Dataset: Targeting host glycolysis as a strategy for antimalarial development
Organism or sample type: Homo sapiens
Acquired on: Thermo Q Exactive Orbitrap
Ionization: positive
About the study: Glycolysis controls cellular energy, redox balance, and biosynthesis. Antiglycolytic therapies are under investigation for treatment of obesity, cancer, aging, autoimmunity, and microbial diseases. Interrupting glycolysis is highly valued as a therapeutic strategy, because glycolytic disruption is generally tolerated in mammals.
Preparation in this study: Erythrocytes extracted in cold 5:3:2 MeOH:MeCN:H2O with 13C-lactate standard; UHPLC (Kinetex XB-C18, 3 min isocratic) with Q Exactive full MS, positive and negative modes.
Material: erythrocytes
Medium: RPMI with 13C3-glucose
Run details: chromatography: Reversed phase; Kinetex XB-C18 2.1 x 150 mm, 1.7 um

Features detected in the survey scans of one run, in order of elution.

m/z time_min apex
186.076 2.69 5.5e4
187.960 2.70 9.4e4
519.138 2.70 5.6e4
87.526 2.71 9.0e4
228.943 2.71 6.5e4
88.005 2.72 7.6e4
105.037 2.73 1.2e5
86.033 2.73 5.1e4
169.089 2.76 5.3e4
103.055 2.77 7.8e4
169.159 2.77 5.8e4
191.082 2.77 5.5e4
143.118 2.77 5.4e4
118.066 2.78 6.3e4
156.066 2.78 6.2e4
131.049 2.80 1.0e5
120.981 2.80 5.6e4
171.102 2.83 7.8e4
150.055 2.83 5.5e4
129.055 2.84 7.6e4
175.108 2.84 5.6e4
100.080 2.85 6.9e4
178.090 2.85 6.5e4
519.139 2.85 6.3e4
86.033 2.85 6.1e4
183.175 2.85 5.5e4
172.097 2.86 5.4e4
166.050 2.87 5.8e4
173.117 2.87 4.9e4
100.015 2.88 8.4e4
352.117 2.88 6.9e4
126.066 2.88 5.9e4
245.079 2.88 5.4e4
194.938 2.90 6.4e4
168.066 2.92 5.5e4
